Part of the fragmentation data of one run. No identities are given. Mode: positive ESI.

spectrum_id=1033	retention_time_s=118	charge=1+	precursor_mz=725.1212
No.,Mass,I
1,92.9059,818
2,134.0113,860
3,375.7896,785
4,626.4294,999
5,689.2329,901

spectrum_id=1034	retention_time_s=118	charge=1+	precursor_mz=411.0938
No.,Mass,I
1,54.8229,460
2,55.6331,377
3,61.7597,359
4,103.4873,497
5,103.9029,487
6,411.0915,999

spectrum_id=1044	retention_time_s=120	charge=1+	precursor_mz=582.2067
No.,Mass,I
1,194.1532,837
2,300.0417,822
3,309.3458,735
4,325.9239,901
5,364.3725,807
6,383.3948,999

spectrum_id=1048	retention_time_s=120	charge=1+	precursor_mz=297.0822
No.,Mass,I
1,67.9564,25
2,73.0475,116
3,91.0581,156
4,205.0423,33
5,225.0434,119
6,237.0801,45
7,265.0203,67
8,266.9988,189
9,281.0505,283
10,283.0301,999
11,283.0612,52

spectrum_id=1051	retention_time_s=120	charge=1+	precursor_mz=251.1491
No.,Mass,I
1,135.0808,33
2,149.0448,114
3,167.0555,999
4,169.0347,38
5,191.0922,20
6,209.1022,215

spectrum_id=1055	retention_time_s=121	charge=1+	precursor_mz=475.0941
No.,Mass,I
1,73.0475,235
2,91.0581,999
3,101.8807,104
4,298.0700,131
5,344.9765,696
6,415.0375,884

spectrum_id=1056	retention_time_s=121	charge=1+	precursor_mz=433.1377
No.,Mass,I
1,73.0475,313
2,91.0580,999
3,93.0549,139
4,109.9722,83
5,151.8516,84
6,344.9760,208
7,346.9727,260
8,359.0262,182
9,363.0256,97

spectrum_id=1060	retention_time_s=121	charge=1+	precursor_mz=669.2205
No.,Mass,I
1,59.0613,999

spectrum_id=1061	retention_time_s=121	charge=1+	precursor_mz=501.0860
No.,Mass,I
1,65.4007,820
2,66.6530,684
3,76.0980,833
4,93.0937,916
5,101.8215,856
6,108.2843,932
7,121.2001,999

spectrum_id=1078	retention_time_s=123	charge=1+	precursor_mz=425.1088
No.,Mass,I
1,54.4073,454
2,65.4588,620
3,74.4068,546
4,79.4893,531
5,87.9393,486
6,90.8414,483
7,94.3481,518
8,97.7415,533
9,197.2743,543
10,425.1080,999

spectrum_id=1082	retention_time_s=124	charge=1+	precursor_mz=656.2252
No.,Mass,I
1,56.0507,834
2,99.9529,835
3,167.8114,955
4,173.1697,999
5,215.2236,830
6,456.7931,968
7,579.8549,891

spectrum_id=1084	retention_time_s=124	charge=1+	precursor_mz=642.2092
No.,Mass,I
1,79.9125,893
2,113.9636,942
3,190.1156,927
4,241.8796,999
5,311.6597,851

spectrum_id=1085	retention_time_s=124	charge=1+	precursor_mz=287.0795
No.,Mass,I
1,132.8347,80
2,227.0217,999
3,227.0410,437
4,229.0011,474
5,229.0197,78
6,229.0383,105
7,244.9865,89
8,247.0113,214

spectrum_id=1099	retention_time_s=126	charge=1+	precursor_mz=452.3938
No.,Mass,I
1,89.0603,999
2,105.9003,607
3,162.0856,556
4,180.1478,607
5,235.9710,643
6,252.7711,679
7,302.2371,623
8,321.8869,610

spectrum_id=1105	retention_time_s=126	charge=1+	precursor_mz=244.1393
No.,Mass,I
1,101.0091,83
2,119.0191,999
3,137.0295,590
4,142.0350,616
5,143.0555,32
6,160.0456,282
7,161.0659,786
8,179.0763,776
9,184.0817,36
10,203.1125,28
11,226.0607,21
12,228.0408,60

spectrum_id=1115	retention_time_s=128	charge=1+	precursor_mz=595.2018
No.,Mass,I
1,59.0613,999
2,91.0582,21

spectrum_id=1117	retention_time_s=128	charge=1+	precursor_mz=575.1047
No.,Mass,I
1,72.0961,880
2,75.0790,792
3,93.1286,730
4,243.7910,983
5,352.8218,999
6,497.2817,909
7,552.5215,846
8,571.2413,977

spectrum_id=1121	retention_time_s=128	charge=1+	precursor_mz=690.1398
No.,Mass,I
1,68.8878,723
2,83.0724,777
3,91.0582,958
4,162.9111,632
5,167.0543,943
6,283.0343,896
7,517.4254,897
8,534.9710,999

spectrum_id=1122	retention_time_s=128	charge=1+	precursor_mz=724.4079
No.,Mass,I
1,54.2409,98
2,54.6779,124
3,57.1367,119
4,66.7911,107
5,88.1128,999
6,97.6781,132
7,104.3089,122
8,234.5418,117
9,269.1439,144
10,584.4780,131

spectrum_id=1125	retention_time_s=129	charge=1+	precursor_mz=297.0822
No.,Mass,I
1,73.0477,88
2,91.0580,261
3,225.0427,132
4,237.0800,30
5,256.2649,121
6,265.0209,68
7,266.9990,178
8,281.0507,307
9,283.0302,999
10,285.0067,26

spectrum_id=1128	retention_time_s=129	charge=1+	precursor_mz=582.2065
No.,Mass,I
1,62.9827,999
2,91.0580,790
3,220.0816,450
4,351.9547,438
5,355.0691,997
6,357.0659,503
7,363.8115,436

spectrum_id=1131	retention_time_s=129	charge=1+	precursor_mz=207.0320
No.,Mass,I
1,57.0485,867
2,75.9083,866
3,130.9658,846
4,167.0555,999

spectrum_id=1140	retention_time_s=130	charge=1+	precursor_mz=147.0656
No.,Mass,I
1,77.1355,504
2,84.0814,791
3,88.2573,526
4,113.7584,561
5,123.9647,999

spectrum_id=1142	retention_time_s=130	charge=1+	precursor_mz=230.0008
No.,Mass,I
1,56.6486,663
2,82.9223,761
3,85.5854,999
4,150.0717,881

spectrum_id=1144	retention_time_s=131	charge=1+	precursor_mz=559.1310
No.,Mass,I
1,53.9279,14
2,81.9778,19
3,83.1139,13
4,91.0579,83
5,93.0547,20
6,120.9931,17
7,189.0549,17
8,225.0614,41
9,226.0621,20
10,287.0086,25
11,288.0070,20
12,301.0616,28
13,305.9015,22
14,355.0761,24
15,358.0682,66
16,359.0705,20
17,360.0653,38
18,413.0601,16
19,518.4551,20
20,559.1312,999

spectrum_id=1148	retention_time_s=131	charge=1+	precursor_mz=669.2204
No.,Mass,I
1,59.0613,999
2,487.1030,28
3,515.0315,28
4,543.1254,26

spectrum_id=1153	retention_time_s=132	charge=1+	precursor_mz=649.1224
No.,Mass,I
1,50.2289,705
2,56.2360,682
3,58.8066,659
4,74.6520,749
5,94.4911,865
6,114.5803,837
7,119.6063,843
8,138.0198,869
9,318.8426,918
10,373.5936,899
11,381.5033,999
12,394.9167,946

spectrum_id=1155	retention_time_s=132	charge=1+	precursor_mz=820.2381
No.,Mass,I
1,59.0613,999
2,63.4949,471
3,65.2958,505
4,93.6476,610
5,131.9185,572
6,151.6338,583
7,164.9453,549
8,173.3954,561

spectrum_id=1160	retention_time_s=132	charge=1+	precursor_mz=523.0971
No.,Mass,I
1,73.0476,187
2,91.0579,999
3,109.0688,27
4,167.0557,196
5,169.0524,67
6,225.0428,60
7,285.0111,29
8,299.0622,81
9,301.0588,96
10,341.0190,27
11,342.9987,31
12,344.9753,76
13,359.0284,270
14,402.9637,29
15,418.9933,239

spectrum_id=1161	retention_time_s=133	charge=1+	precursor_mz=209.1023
No.,Mass,I
1,135.0806,259
2,149.0234,389
3,149.0441,109
4,167.0555,999
5,169.0341,46
6,209.1022,56

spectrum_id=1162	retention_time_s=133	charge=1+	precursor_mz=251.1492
No.,Mass,I
1,71.0622,34
2,75.0447,50
3,135.0805,84
4,149.0240,87
5,149.0450,124
6,151.0030,34
7,167.0554,999
8,169.0340,64
9,209.1018,262
10,248.0099,36

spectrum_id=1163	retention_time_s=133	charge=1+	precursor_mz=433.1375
No.,Mass,I
1,73.0476,328
2,85.9913,146
3,91.0581,999
4,359.0281,224
5,401.8055,175

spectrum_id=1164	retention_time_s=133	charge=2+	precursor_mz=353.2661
No.,Mass,I
1,64.0022,212
2,65.3523,223
3,70.2762,267
4,82.9252,220
5,84.3353,222
6,92.1615,490
7,109.2483,256
8,150.4253,234
9,150.8882,248
10,157.1745,252
11,216.0915,300
12,227.1103,273
13,290.8553,294
14,353.2661,999
15,379.8846,277

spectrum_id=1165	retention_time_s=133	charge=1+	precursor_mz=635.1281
No.,Mass,I
1,64.9378,147
2,91.0578,344
3,157.1992,160
4,194.8687,164
5,284.0626,165
6,635.1360,999

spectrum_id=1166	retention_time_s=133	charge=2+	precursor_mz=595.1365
No.,Mass,I
1,59.0613,999
2,91.0579,93
3,167.0552,48

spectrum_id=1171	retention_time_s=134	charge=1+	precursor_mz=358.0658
No.,Mass,I
1,70.0467,78
2,73.0476,200
3,74.0473,77
4,91.0579,999
5,92.0575,252
6,93.0548,175
7,96.0110,83
8,161.0961,138
9,164.2105,90
10,187.8142,99
11,191.1062,521
12,286.0104,307
13,287.0069,366
14,288.0074,368
15,299.0614,123
16,300.0623,961
17,358.0689,350

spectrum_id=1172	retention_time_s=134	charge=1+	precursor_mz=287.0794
No.,Mass,I
1,65.0517,82
2,224.1173,113
3,227.0217,999
4,227.0412,476
5,229.0012,411
6,229.0211,158
7,229.0425,124
8,247.0113,311

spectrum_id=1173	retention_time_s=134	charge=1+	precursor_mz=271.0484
No.,Mass,I
1,51.0751,799
2,62.2751,864
3,63.0636,972
4,65.7625,780
5,67.3159,805
6,107.7962,999
7,108.5041,925
8,229.0007,998

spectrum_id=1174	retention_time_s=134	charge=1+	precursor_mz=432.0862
No.,Mass,I
1,64.0216,161
2,91.0580,999
3,92.0573,238
4,167.0553,287
5,223.9339,197
6,244.7885,203
7,362.0273,692
8,393.2839,217

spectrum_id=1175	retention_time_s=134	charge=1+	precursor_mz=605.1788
No.,Mass,I
1,169.1239,999
2,397.0522,978
3,417.7815,895
4,432.2310,957

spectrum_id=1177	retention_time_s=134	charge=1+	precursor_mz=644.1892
No.,Mass,I
1,55.8449,608
2,112.3652,749
3,611.6614,999

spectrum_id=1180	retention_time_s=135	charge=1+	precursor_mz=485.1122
No.,Mass,I
1,53.9057,224
2,118.9217,266
3,244.1043,280
4,338.2054,338
5,408.0193,303
6,485.1101,999

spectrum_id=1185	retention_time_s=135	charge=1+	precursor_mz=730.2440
No.,Mass,I
1,64.6165,694
2,69.6426,758
3,95.6116,748
4,176.4742,999
5,202.2252,853
6,220.9786,797
7,332.7330,983

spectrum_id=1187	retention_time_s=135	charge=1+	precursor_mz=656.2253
No.,Mass,I
1,91.0578,999
2,167.0555,534
3,242.9511,509
4,639.0126,517

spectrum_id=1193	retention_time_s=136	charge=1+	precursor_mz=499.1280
No.,Mass,I
1,50.9711,83
2,116.8740,110
3,126.9212,105
4,130.9831,107
5,247.0567,106
6,499.1277,999

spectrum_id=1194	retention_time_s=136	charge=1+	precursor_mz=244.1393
No.,Mass,I
1,101.0087,114
2,119.0192,999
3,137.0295,644
4,142.0350,682
5,143.0557,34
6,160.0455,308
7,161.0429,31
8,161.0659,816
9,179.0763,784
10,184.0810,50
11,203.1128,27
12,228.0416,27

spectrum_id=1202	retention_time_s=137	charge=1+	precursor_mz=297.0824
No.,Mass,I
1,67.9255,28
2,73.0476,47
3,91.0579,236
4,139.8462,27
5,225.0430,124
6,237.0793,429
7,256.2642,185
8,265.0188,40
9,266.9998,186
10,281.0510,330
11,283.0304,999

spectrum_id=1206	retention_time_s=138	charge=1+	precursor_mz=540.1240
No.,Mass,I
1,50.0414,48
2,50.9945,49
3,72.9964,66
4,73.0476,214
5,85.0395,75
6,91.0580,999
7,119.0330,62
8,167.0553,231
9,223.0642,205
10,225.0426,91
11,285.0090,191
12,286.0126,108
13,299.0621,164
14,344.9769,154
15,357.0701,89
16,358.0672,132
17,359.0266,110
18,415.0356,127
19,418.9954,631
20,442.4454,82
21,489.0604,110

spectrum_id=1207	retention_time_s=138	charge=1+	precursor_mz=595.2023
No.,Mass,I
1,59.0613,999
2,70.0845,44
3,73.0476,138
4,85.8840,44
5,88.9951,53
6,91.0580,521
7,134.0025,52
8,136.0864,50
9,167.0555,178
10,239.0959,101
11,285.0114,83
12,287.0071,133
13,299.0632,115
14,316.0117,60
15,355.0703,62
16,357.0686,103
17,419.4730,54

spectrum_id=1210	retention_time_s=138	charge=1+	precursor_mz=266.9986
No.,Mass,I
1,63.0639,171
2,98.9846,225
3,225.0415,999
4,228.0445,228

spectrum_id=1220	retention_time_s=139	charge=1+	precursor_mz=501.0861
No.,Mass,I
1,56.8481,655
2,57.2058,666
3,74.4837,749
4,85.8202,926
5,112.1104,853
6,117.3113,864
7,208.6016,807
8,298.6501,873
9,342.4919,999
10,417.2397,847

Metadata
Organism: Homo sapiens
Acquired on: Thermo Scientific Q Exactive Orbitrap
Study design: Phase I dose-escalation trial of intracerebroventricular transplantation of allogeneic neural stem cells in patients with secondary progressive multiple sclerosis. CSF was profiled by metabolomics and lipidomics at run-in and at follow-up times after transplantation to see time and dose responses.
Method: lipidomics positive mode
Time: 1 month after transplantation
Material: cerebrospinal fluid
Treatment: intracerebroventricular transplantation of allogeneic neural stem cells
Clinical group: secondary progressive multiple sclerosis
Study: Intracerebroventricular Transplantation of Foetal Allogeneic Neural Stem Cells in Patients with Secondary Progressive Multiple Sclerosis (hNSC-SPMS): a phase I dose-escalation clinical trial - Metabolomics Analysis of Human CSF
